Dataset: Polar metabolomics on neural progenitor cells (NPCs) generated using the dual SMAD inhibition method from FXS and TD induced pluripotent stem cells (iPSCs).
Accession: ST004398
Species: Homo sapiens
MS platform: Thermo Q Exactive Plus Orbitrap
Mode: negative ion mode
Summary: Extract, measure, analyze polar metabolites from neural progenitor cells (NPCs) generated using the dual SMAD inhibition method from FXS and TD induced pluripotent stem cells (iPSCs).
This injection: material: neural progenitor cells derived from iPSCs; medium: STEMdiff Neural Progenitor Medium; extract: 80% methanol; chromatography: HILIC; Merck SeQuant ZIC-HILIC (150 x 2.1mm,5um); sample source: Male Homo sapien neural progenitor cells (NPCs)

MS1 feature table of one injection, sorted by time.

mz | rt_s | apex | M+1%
126.030 | 615 | 4.1e5 | -
84.019 | 615 | 4.1e5 | -
187.073 | 615 | 4.1e5 | -
242.105 | 615 | 4.1e5 | -
144.019 | 615 | 4.1e5 | -
180.077 | 615 | 4.1e5 | -
155.045 | 615 | 4.0e5 | -
192.077 | 615 | 4.0e5 | -
207.088 | 615 | 4.0e5 | -
117.045 | 615 | 3.9e5 | -
267.100 | 615 | 3.8e5 | -
76.987 | 615 | 3.8e5 | -
112.003 | 615 | 3.7e5 | -
178.072 | 615 | 3.7e5 | -
95.060 | 615 | 3.7e5 | -
115.029 | 615 | 3.6e5 | -
240.089 | 615 | 3.6e5 | -
180.041 | 615 | 3.6e5 | -
194.056 | 615 | 3.5e5 | -
141.066 | 615 | 3.5e5 | -
168.040 | 615 | 3.5e5 | -
156.041 | 615 | 3.5e5 | -
182.056 | 615 | 3.4e5 | -
246.099 | 615 | 3.4e5 | -
206.068 | 615 | 3.2e5 | -
217.084 | 615 | 3.2e5 | -
253.084 | 615 | 3.1e5 | -
258.100 | 615 | 3.1e5 | -
227.068 | 615 | 3.1e5 | -
251.105 | 615 | 3.1e5 | -
227.105 | 615 | 3.1e5 | -
204.052 | 615 | 3.0e5 | -
231.088 | 615 | 3.0e5 | -
127.014 | 615 | 2.9e5 | -
192.088 | 615 | 2.9e5 | -
231.100 | 615 | 2.9e5 | -
254.105 | 615 | 2.9e5 | -
167.056 | 615 | 2.9e5 | -
257.116 | 615 | 2.8e5 | -
139.061 | 615 | 2.8e5 | -
282.111 | 615 | 2.7e5 | -
139.014 | 615 | 2.7e5 | -
195.052 | 615 | 2.6e5 | -
129.029 | 615 | 2.6e5 | -
259.095 | 615 | 2.6e5 | -
242.068 | 615 | 2.6e5 | -
252.100 | 615 | 2.5e5 | -
221.068 | 615 | 2.5e5 | -
153.066 | 615 | 2.5e5 | -
271.095 | 615 | 2.5e5 | -
168.077 | 615 | 2.4e5 | -
207.052 | 615 | 2.4e5 | -
303.102 | 615 | 2.4e5 | -
234.099 | 615 | 2.3e5 | -
84.044 | 615 | 2.3e5 | -
126.018 | 615 | 2.3e5 | -
181.072 | 615 | 2.3e5 | -
221.104 | 615 | 2.3e5 | -
264.100 | 615 | 2.3e5 | -
96.044 | 615 | 2.3e5 | -
285.111 | 615 | 2.3e5 | -
273.111 | 615 | 2.3e5 | -
268.095 | 615 | 2.2e5 | -
222.078 | 615 | 2.2e5 | -
269.116 | 615 | 2.2e5 | -
249.089 | 615 | 2.2e5 | -
195.088 | 615 | 2.2e5 | -
256.095 | 615 | 2.1e5 | -
257.079 | 615 | 2.1e5 | -
229.073 | 615 | 2.0e5 | -
294.111 | 615 | 2.0e5 | -
280.095 | 615 | 2.0e5 | -
235.083 | 615 | 2.0e5 | -
239.068 | 615 | 1.9e5 | -
615.260 | 615 | 1.9e5 | -
227.093 | 615 | 1.9e5 | -
226.084 | 615 | 1.8e5 | -
226.109 | 615 | 1.8e5 | -
233.068 | 615 | 1.8e5 | -
272.115 | 615 | 1.8e5 | -
271.132 | 615 | 1.8e5 | -
274.095 | 615 | 1.8e5 | -
238.084 | 615 | 1.8e5 | -
233.104 | 615 | 1.7e5 | -
608.178 | 615 | 1.7e5 | -
240.100 | 615 | 1.7e5 | -
270.111 | 615 | 1.7e5 | -
238.073 | 615 | 1.7e5 | -
252.089 | 615 | 1.6e5 | -
281.116 | 615 | 1.6e5 | -
298.106 | 615 | 1.6e5 | -
263.105 | 615 | 1.6e5 | -
250.084 | 615 | 1.6e5 | -
244.120 | 615 | 1.5e5 | -
299.127 | 615 | 1.5e5 | -
235.074 | 615 | 1.5e5 | -
223.083 | 615 | 1.5e5 | -
126.055 | 615 | 1.5e5 | -
256.120 | 615 | 1.4e5 | -
279.100 | 615 | 1.4e5 | -
253.121 | 615 | 1.4e5 | -
260.115 | 615 | 1.4e5 | -
473.082 | 615 | 1.4e5 | -
286.106 | 615 | 1.3e5 | -
308.126 | 615 | 1.3e5 | -
260.079 | 615 | 1.3e5 | -
292.095 | 615 | 1.3e5 | -
270.100 | 615 | 1.3e5 | -
225.078 | 615 | 1.3e5 | -
400.994 | 615 | 1.3e5 | -
255.100 | 615 | 4.9e5 | -
239.105 | 615 | 3.9e5 | -
521.022 | 615 | 3.1e5 | -
306.908 | 615 | 1.6e5 | -
248.079 | 615 | 1.6e5 | -
266.116 | 615 | 1.4e5 | -
226.035 | 615 | 1.3e5 | -
151.037 | 616 | 1.1e6 | -
443.017 | 617 | 1.1e6 | 13
423.043 | 617 | 8.5e5 | 13
325.065 | 617 | 6.8e5 | 12
370.979 | 617 | 3.6e5 | -
629.275 | 617 | 2.9e5 | 33
629.158 | 617 | 1.6e5 | -
543.003 | 617 | 1.5e5 | -
461.027 | 618 | 7.5e5 | 20
607.175 | 618 | 5.5e5 | -
130.032 | 618 | 5.2e5 | -
569.239 | 618 | 2.1e5 | -
282.963 | 618 | 1.6e5 | -
304.944 | 618 | 1.3e5 | -
511.059 | 618 | 1.3e5 | -
103.039 | 619 | 1.7e5 | -
113.023 | 619 | 1.6e5 | -
275.089 | 619 | 1.5e5 | -
129.037 | 619 | 1.4e5 | -
256.084 | 619 | 1.4e5 | -
445.025 | 619 | 1.4e5 | -
296.127 | 619 | 1.4e5 | -
74.023 | 621 | 1.1e6 | -
117.020 | 621 | 5.4e5 | -
220.083 | 621 | 2.0e5 | -
402.011 | 621 | 1.9e5 | -
102.018 | 621 | 1.7e5 | -
151.070 | 621 | 1.6e5 | -
194.056 | 621 | 1.6e5 | -
149.008 | 621 | 1.5e5 | -
71.012 | 621 | 1.3e5 | -
136.032 | 622 | 1.9e5 | -
170.996 | 623 | 2.1e5 | -
220.899 | 623 | 1.5e5 | -
261.073 | 625 | 1.3e5 | -
175.025 | 625 | 1.3e5 | -
401.050 | 625 | 2.3e5 | -
387.046 | 625 | 1.5e5 | -
118.950 | 626 | 2.9e5 | -
136.961 | 626 | 1.9e5 | -
356.862 | 626 | 1.7e5 | -
132.029 | 626 | 1.4e5 | -
85.039 | 626 | 1.3e5 | -
271.057 | 627 | 6.9e5 | 10
174.946 | 628 | 1.1e6 | -
393.072 | 628 | 2.6e5 | 14
259.022 | 629 | 9.2e5 | -
252.924 | 629 | 3.6e5 | -
129.029 | 629 | 1.8e5 | -
387.035 | 629 | 1.5e5 | -
170.976 | 631 | 3.4e5 | -
336.888 | 631 | 2.5e5 | -
150.970 | 631 | 2.0e5 | -
238.910 | 631 | 1.9e5 | -
216.915 | 631 | 1.8e5 | -
535.085 | 631 | 1.7e5 | 61
338.067 | 632 | 4.6e5 | 13
169.984 | 632 | 3.1e5 | -
234.913 | 632 | 2.7e5 | -
164.071 | 632 | 1.4e5 | -
174.937 | 634 | 2.0e5 | -
194.936 | 634 | 1.8e5 | -
112.003 | 634 | 1.6e5 | -
192.066 | 634 | 1.6e5 | -
88.003 | 634 | 1.4e5 | -
156.040 | 634 | 1.4e5 | -
205.035 | 634 | 1.3e5 | -
126.055 | 634 | 1.2e5 | -
312.891 | 635 | 1.6e5 | -
149.082 | 635 | 1.3e5 | -
209.030 | 636 | 3.8e5 | -
332.969 | 636 | 3.4e5 | -
158.943 | 636 | 2.4e5 | -
176.941 | 636 | 1.6e5 | -
313.004 | 637 | 3.6e5 | -
264.943 | 637 | 2.7e5 | -
165.039 | 638 | 5.6e5 | -
390.982 | 638 | 1.7e5 | -
324.919 | 638 | 1.6e5 | -
422.974 | 639 | 1.5e5 | -
156.935 | 639 | 1.4e5 | -
334.958 | 640 | 4.1e5 | -
471.066 | 640 | 2.9e5 | 17
88.987 | 641 | 9.0e5 | -
322.930 | 641 | 3.8e5 | -
226.941 | 641 | 3.4e5 | -
148.963 | 641 | 2.1e5 | -
452.189 | 641 | 1.3e5 | 24
244.952 | 642 | 9.5e5 | -
210.972 | 642 | 2.6e5 | -
588.076 | 642 | 3.1e5 | 16
288.950 | 642 | 2.4e5 | -
182.963 | 644 | 1.4e5 | -
246.062 | 644 | 5.4e5 | 9
318.094 | 644 | 1.3e5 | -
275.089 | 645 | 5.3e5 | 15
306.067 | 645 | 3.1e5 | 31
354.061 | 645 | 2.8e5 | 10
334.026 | 645 | 1.4e5 | -
610.113 | 645 | 1.5e5 | -
117.019 | 646 | 4.0e5 | -
228.051 | 646 | 2.4e5 | -
119.035 | 646 | 2.2e5 | -
304.061 | 646 | 1.7e5 | -
243.062 | 646 | 1.5e5 | -
131.043 | 646 | 1.5e5 | -
215.057 | 646 | 1.3e5 | -
151.070 | 646 | 1.3e5 | -
655.110 | 647 | 2.1e5 | -
649.100 | 647 | 1.6e5 | 41
667.065 | 648 | 6.3e5 | 27
333.029 | 648 | 1.3e5 | -
113.034 | 649 | 6.1e5 | -
117.019 | 649 | 4.1e5 | -
731.100 | 649 | 2.6e5 | -
132.029 | 649 | 2.2e5 | -
139.014 | 649 | 1.6e5 | -
207.052 | 649 | 1.3e5 | -
709.115 | 651 | 5.8e5 | 26
275.017 | 651 | 2.3e5 | -
106.036 | 651 | 1.9e5 | -
106.043 | 651 | 1.5e5 | -
197.082 | 651 | 1.3e5 | -
404.044 | 651 | 2.9e5 | 11
174.936 | 652 | 9.9e5 | -
345.024 | 652 | 7.2e5 | 10
252.915 | 652 | 3.3e5 | -
401.050 | 652 | 2.9e5 | 12
138.969 | 652 | 2.0e5 | -
348.903 | 652 | 1.6e5 | 17
270.925 | 652 | 1.4e5 | -
98.954 | 654 | 8.9e5 | -
194.936 | 654 | 5.5e5 | -
216.919 | 654 | 3.3e5 | -
254.904 | 654 | 2.2e5 | -
76.987 | 654 | 2.0e5 | -
97.958 | 654 | 1.6e5 | -
98.963 | 654 | 1.6e5 | -
216.909 | 655 | 5.6e5 | -
251.962 | 655 | 5.5e5 | -
118.941 | 655 | 4.7e5 | -
196.922 | 655 | 2.8e5 | -
288.987 | 655 | 2.5e5 | -
402.995 | 655 | 3.3e5 | 8
191.008 | 656 | 3.8e5 | -
602.909 | 656 | 2.5e5 | 33
624.890 | 656 | 1.4e5 | -
493.946 | 656 | 1.3e5 | -
504.930 | 657 | 1.0e6 | 25
373.972 | 658 | 2.3e5 | -
172.070 | 658 | 1.9e5 | -
442.017 | 658 | 1.7e5 | -
255.100 | 659 | 4.3e5 | -
191.027 | 659 | 4.2e5 | -
296.982 | 659 | 2.6e5 | -
144.019 | 659 | 1.8e5 | -
137.071 | 659 | 1.8e5 | -
216.052 | 659 | 1.7e5 | -
149.082 | 659 | 1.6e5 | -
191.103 | 659 | 1.6e5 | -
215.068 | 659 | 1.5e5 | -
252.463 | 659 | 1.3e5 | -
374.959 | 659 | 1.3e5 | -
163.050 | 659 | 1.3e5 | -
164.071 | 659 | 1.3e5 | -
293.997 | 660 | 5.5e5 | -
87.007 | 661 | 1.1e6 | -
371.974 | 661 | 4.2e5 | -
450.948 | 661 | 3.7e5 | 30
213.001 | 661 | 3.3e5 | -
310.968 | 661 | 2.0e5 | -
124.014 | 661 | 1.4e5 | -
185.154 | 661 | 1.4e5 | -
405.029 | 661 | 1.6e5 | 13
332.961 | 661 | 1.3e5 | -
230.999 | 662 | 5.0e5 | -
212.988 | 662 | 4.9e5 | -
310.979 | 662 | 3.8e5 | -
217.015 | 662 | 3.7e5 | -
107.049 | 662 | 3.6e5 | -
234.983 | 662 | 1.5e5 | -
130.050 | 662 | 1.4e5 | -
103.039 | 664 | 1.9e5 | -
126.987 | 664 | 1.7e5 | -
252.981 | 665 | 1.6e5 | -
259.022 | 665 | 1.5e5 | -
149.071 | 665 | 1.4e5 | -
117.019 | 667 | 8.0e5 | -
205.072 | 667 | 6.3e5 | -
147.030 | 667 | 5.7e5 | -
89.013 | 667 | 5.5e5 | -
200.057 | 667 | 5.1e5 | -
226.073 | 667 | 4.8e5 | -
243.100 | 667 | 4.5e5 | -
172.051 | 667 | 4.5e5 | -
155.035 | 667 | 4.4e5 | -
185.046 | 667 | 4.2e5 | -
232.084 | 667 | 4.1e5 | -
230.068 | 667 | 3.6e5 | -
190.061 | 667 | 3.3e5 | -
212.057 | 667 | 3.2e5 | -
146.046 | 667 | 2.8e5 | -
217.084 | 667 | 2.7e5 | -
147.055 | 667 | 2.7e5 | -
182.056 | 667 | 2.5e5 | -
215.093 | 667 | 2.5e5 | -
227.068 | 667 | 2.4e5 | -
222.078 | 667 | 2.3e5 | -
192.077 | 667 | 2.3e5 | -
206.068 | 667 | 2.2e5 | -
188.082 | 667 | 2.2e5 | -
163.050 | 667 | 2.2e5 | -
124.014 | 667 | 2.0e5 | -
280.095 | 667 | 1.9e5 | -
188.046 | 667 | 1.9e5 | -
215.068 | 667 | 1.9e5 | -
108.032 | 667 | 1.9e5 | -
153.066 | 667 | 1.8e5 | -
164.057 | 667 | 1.8e5 | -
149.082 | 667 | 1.8e5 | -
167.045 | 667 | 1.7e5 | -
199.097 | 667 | 1.7e5 | -
233.068 | 667 | 1.6e5 | -
176.065 | 667 | 1.6e5 | -
207.052 | 667 | 1.6e5 | -
233.104 | 667 | 1.5e5 | -
238.073 | 667 | 1.5e5 | -
240.100 | 667 | 1.5e5 | -
93.019 | 667 | 1.4e5 | -
223.083 | 667 | 1.4e5 | -
165.066 | 667 | 1.3e5 | -
245.115 | 667 | 1.3e5 | -
360.971 | 668 | 8.4e5 | -
168.990 | 668 | 4.7e5 | -
262.057 | 668 | 2.3e5 | -
138.066 | 669 | 8.6e5 | -
117.019 | 669 | 5.8e5 | -
135.030 | 669 | 5.7e5 | -
229.084 | 669 | 3.7e5 | -
458.948 | 669 | 3.5e5 | -
148.062 | 669 | 2.7e5 | -
220.083 | 669 | 2.3e5 | -
156.040 | 669 | 2.1e5 | -
480.931 | 669 | 1.6e5 | -
113.023 | 669 | 1.4e5 | -
245.079 | 669 | 1.3e5 | -
678.985 | 669 | 1.3e5 | -
76.969 | 671 | 8.5e5 | -
205.035 | 671 | 3.5e5 | -
604.071 | 672 | 4.3e5 | 19
398.955 | 672 | 2.3e5 | 10
96.959 | 675 | 9.9e5 | -
251.470 | 675 | 2.0e5 | 31
76.969 | 677 | 9.0e5 | -
254.913 | 677 | 2.9e5 | -
184.985 | 677 | 1.3e5 | -
481.978 | 677 | 8.7e5 | 10
369.000 | 678 | 2.2e5 | -
122.032 | 678 | 1.5e5 | -
236.902 | 678 | 1.3e5 | -
182.963 | 678 | 1.3e5 | -
130.050 | 679 | 1.4e5 | -
76.003 | 682 | 4.0e5 | -
76.987 | 682 | 2.6e5 | -
123.038 | 682 | 2.1e5 | -
286.068 | 682 | 2.1e5 | 11
85.003 | 682 | 1.4e5 | -
220.899 | 682 | 1.4e5 | -
216.052 | 682 | 1.3e5 | -
209.067 | 682 | 1.3e5 | -
304.079 | 683 | 9.2e5 | 11
113.023 | 684 | 1.5e5 | -
402.056 | 684 | 1.3e5 | -
117.020 | 685 | 4.9e5 | -
118.003 | 685 | 2.1e5 | -
187.081 | 685 | 1.7e5 | -
154.997 | 685 | 1.4e5 | -
154.025 | 685 | 1.3e5 | -
109.003 | 687 | 2.5e5 | -
182.046 | 687 | 2.4e5 | -
167.045 | 687 | 1.9e5 | -
204.052 | 687 | 1.4e5 | -
191.010 | 688 | 2.2e5 | -
